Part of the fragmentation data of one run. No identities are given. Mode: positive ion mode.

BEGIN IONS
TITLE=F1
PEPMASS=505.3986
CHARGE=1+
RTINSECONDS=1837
155.0800 11
221.0478 7
253.0044 23
329.2322 16
363.0589 12
379.4051 7
384.3042 7
386.7089 25
389.0870 7
417.1947 8
420.9812 10
429.1911 15
445.2255 48
446.9697 52
448.1113 10
463.1743 10
469.3151 17
486.8071 11
487.5468 72
488.3917 16
496.8184 100
497.4245 9
END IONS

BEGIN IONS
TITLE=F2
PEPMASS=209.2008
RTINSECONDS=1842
100.0889 5
139.1447 15
149.0150 100
166.2141 2
167.0308 49
182.1873 16
189.9480 3
191.0496 77
END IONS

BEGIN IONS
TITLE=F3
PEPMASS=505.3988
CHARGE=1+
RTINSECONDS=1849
137.0979 9
252.9638 26
321.1379 18
329.1790 14
373.9758 13
386.9703 14
389.0251 13
420.1452 17
421.2376 12
429.3954 16
445.1968 32
446.0310 17
447.0877 35
448.0266 17
461.1776 15
469.3382 10
471.3620 14
478.0468 9
487.4453 64
488.2540 34
496.8385 100
497.6066 22
END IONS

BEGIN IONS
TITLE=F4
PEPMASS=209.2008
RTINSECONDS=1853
139.0932 24
149.0284 100
166.1490 3
167.0305 51
168.0686 2
182.1721 23
191.0505 92
END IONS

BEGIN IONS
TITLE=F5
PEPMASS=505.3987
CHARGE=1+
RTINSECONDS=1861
174.1527 12
253.0373 13
269.0465 10
311.2356 7
349.1177 6
362.0869 6
385.4305 10
387.0496 16
420.8418 8
424.1987 6
429.0696 16
445.2073 30
445.8815 7
447.1486 37
449.1941 7
460.5196 8
463.0677 12
469.1215 15
477.4427 8
487.2330 84
488.2504 31
497.0070 100
END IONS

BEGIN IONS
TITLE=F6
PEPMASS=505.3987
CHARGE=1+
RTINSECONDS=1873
253.1022 10
267.2813 6
268.9603 8
329.2783 16
375.3235 7
386.8260 10
389.0364 14
401.1445 6
418.8846 5
419.9395 7
420.9646 5
428.9503 10
430.4314 6
445.2434 24
446.9677 36
458.3807 7
463.0932 10
469.1771 10
486.8127 21
487.5165 56
488.3129 18
496.9398 100
END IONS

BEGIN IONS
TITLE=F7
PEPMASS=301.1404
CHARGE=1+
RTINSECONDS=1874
96.9788 11
115.0954 9
125.1417 7
145.1808 9
147.1576 5
171.0341 19
213.2571 6
215.1700 13
227.2592 6
240.2761 29
241.0335 18
242.1199 6
245.1077 100
257.1254 18
259.1440 5
269.1929 7
282.2311 30
283.3396 15
END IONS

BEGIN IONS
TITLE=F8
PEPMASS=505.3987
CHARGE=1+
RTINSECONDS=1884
252.9700 21
269.0176 9
329.4077 10
370.8282 10
386.6989 8
389.0771 10
390.0445 10
393.2356 14
420.1299 19
429.2558 10
445.1929 31
446.0497 10
446.9338 24
459.2387 10
462.0070 7
463.0858 10
469.3644 9
486.5314 22
487.4510 82
488.5692 12
496.8400 100
497.4607 31
END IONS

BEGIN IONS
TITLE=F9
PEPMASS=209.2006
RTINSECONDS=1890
139.1118 21
149.0338 100
153.1814 2
166.2041 3
167.0215 57
182.1837 21
191.0620 77
END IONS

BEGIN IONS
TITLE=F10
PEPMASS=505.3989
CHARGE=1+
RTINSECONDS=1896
253.0467 11
263.2945 8
281.0668 9
329.3607 12
371.3253 15
385.2002 9
386.9373 22
393.0907 8
420.1541 9
421.0969 12
427.8561 8
428.9415 10
444.6834 27
445.4591 15
446.2594 8
447.1694 61
448.2117 12
463.3590 8
487.1456 56
488.0880 29
489.1243 12
497.1455 100
END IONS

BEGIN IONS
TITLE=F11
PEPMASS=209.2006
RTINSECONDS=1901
100.1020 6
139.1228 22
149.0399 100
167.0126 56
182.2000 25
191.0204 84
END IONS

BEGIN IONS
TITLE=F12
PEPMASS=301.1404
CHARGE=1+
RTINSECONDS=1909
106.1097 4
115.0951 13
166.9607 8
169.2009 11
171.0086 27
189.1519 19
218.9248 5
240.1761 5
241.1057 7
242.0719 22
244.2389 6
245.2213 100
272.8083 4
282.1638 9
283.3119 27
284.2698 11
END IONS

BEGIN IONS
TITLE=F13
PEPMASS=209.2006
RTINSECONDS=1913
139.0988 19
149.0366 100
152.0995 3
153.0816 3
167.0074 48
182.1584 18
191.0376 63
END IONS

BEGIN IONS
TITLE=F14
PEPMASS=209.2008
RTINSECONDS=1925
100.1028 4
139.0830 20
149.0030 100
166.9749 52
182.2159 19
191.0302 73
END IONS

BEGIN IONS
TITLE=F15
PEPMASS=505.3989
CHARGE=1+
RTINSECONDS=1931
253.0040 18
386.7679 15
387.9933 11
389.1063 12
389.9685 10
403.2333 12
407.3942 10
419.9853 27
423.1008 10
437.0720 11
439.2672 10
445.0623 32
445.6630 16
446.9165 61
447.7853 20
463.0565 11
469.8849 12
486.4280 14
487.3764 100
488.3648 32
496.7584 71
497.5211 23
END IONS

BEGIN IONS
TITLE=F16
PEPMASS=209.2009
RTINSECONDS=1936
139.0915 21
148.9610 100
152.0700 3
153.1935 3
167.0260 45
182.1730 24
191.0398 77
END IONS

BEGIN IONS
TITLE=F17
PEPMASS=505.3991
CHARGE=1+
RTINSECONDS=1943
174.1890 7
252.9348 8
268.8753 6
329.2484 9
343.2051 7
370.9437 8
375.2405 7
386.6536 11
389.1544 6
410.9305 6
419.8673 6
421.1993 12
444.5132 11
445.4642 43
446.8046 32
467.0770 6
469.1390 14
470.1554 9
486.8459 11
487.4524 47
488.3811 18
496.9724 100
END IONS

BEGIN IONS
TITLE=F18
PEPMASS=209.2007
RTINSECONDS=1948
139.1140 24
149.0105 100
167.0116 61
182.1971 21
191.0023 85
END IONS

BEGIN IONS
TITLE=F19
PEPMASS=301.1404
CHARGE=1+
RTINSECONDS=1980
113.1170 8
170.9416 10
198.9195 14
211.0377 11
212.2062 15
242.2161 5
242.8745 4
245.0649 100
255.1555 7
264.1299 6
273.1318 4
282.0839 10
283.0807 15
END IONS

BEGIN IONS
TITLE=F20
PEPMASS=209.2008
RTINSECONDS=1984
100.0906 5
139.1479 19
148.9875 100
153.1322 3
166.9815 49
182.1982 21
191.0038 79
END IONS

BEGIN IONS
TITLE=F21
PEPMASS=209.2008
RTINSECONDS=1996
139.1072 22
149.0701 100
167.0311 44
182.1632 18
191.0384 80
END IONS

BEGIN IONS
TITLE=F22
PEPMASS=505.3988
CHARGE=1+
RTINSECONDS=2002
252.9236 24
271.1378 9
283.1198 9
329.3015 9
345.3692 10
371.3534 8
388.4654 16
389.1894 10
419.8713 20
420.8389 12
429.7780 13
445.2718 37
446.3010 25
447.1164 34
462.8588 14
469.3730 10
471.0256 8
486.7025 25
487.4492 72
488.3276 12
496.8067 100
497.5486 11
END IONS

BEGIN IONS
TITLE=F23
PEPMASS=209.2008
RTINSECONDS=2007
139.1134 24
149.0410 100
152.1774 2
153.1403 2
166.9525 53
182.1723 24
191.0110 87
END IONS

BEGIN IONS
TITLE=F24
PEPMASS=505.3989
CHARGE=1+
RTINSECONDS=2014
253.0075 12
350.7920 9
353.1926 8
375.1880 9
378.2059 8
386.7597 18
389.0671 9
415.2798 10
417.4294 10
419.8728 11
420.7994 8
443.1535 12
445.1905 46
446.1919 16
447.2251 47
460.4908 13
470.2114 9
486.3623 12
487.3802 74
488.4285 19
496.8011 100
497.4289 29
END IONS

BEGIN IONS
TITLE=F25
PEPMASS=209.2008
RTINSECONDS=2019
100.1285 4
139.0914 22
149.0089 100
153.1494 3
166.9720 58
182.1246 21
190.9784 79
END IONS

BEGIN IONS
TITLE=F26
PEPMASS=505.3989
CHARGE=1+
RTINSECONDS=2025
253.0904 10
329.2479 8
379.3144 5
386.8397 13
392.9897 6
411.1621 12
418.9591 6
420.1098 11
421.0756 5
423.0325 4
437.2749 6
445.1086 28
446.0180 7
447.1320 23
461.0705 16
463.0072 10
469.0634 5
470.2974 4
487.4228 43
488.5256 10
496.7863 100
497.4491 27
END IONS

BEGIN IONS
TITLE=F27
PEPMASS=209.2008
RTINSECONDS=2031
139.1186 16
149.0165 100
153.2027 3
166.9752 49
182.2303 20
190.9648 78
END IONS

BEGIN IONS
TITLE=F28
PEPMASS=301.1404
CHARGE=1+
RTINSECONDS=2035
106.9600 3
109.0991 4
136.9916 2
171.1508 4
185.0714 1
189.2167 2
201.8323 3
224.8642 2
227.2327 9
237.2429 5
240.0685 8
241.0838 3
245.2202 32
257.2355 1
283.2865 10
285.9799 7
301.1377 100
END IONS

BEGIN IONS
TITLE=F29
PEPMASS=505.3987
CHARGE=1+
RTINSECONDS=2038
174.0549 6
266.2652 6
329.2535 13
334.9254 6
371.2761 6
387.8548 9
389.0096 14
404.1915 6
411.0202 6
419.9863 13
437.2657 7
444.8780 14
445.5210 12
446.9713 28
447.9176 13
460.9216 15
477.4012 7
486.7070 13
487.3985 34
488.3737 21
496.3067 10
497.0591 100
END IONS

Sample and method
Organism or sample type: Homo sapiens
Preparation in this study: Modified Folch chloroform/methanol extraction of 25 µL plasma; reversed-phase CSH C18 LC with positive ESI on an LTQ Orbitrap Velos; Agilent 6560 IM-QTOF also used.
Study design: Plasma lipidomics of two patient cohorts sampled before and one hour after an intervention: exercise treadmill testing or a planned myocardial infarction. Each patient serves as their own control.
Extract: modified Folch chloroform/methanol
Material: plasma
Method: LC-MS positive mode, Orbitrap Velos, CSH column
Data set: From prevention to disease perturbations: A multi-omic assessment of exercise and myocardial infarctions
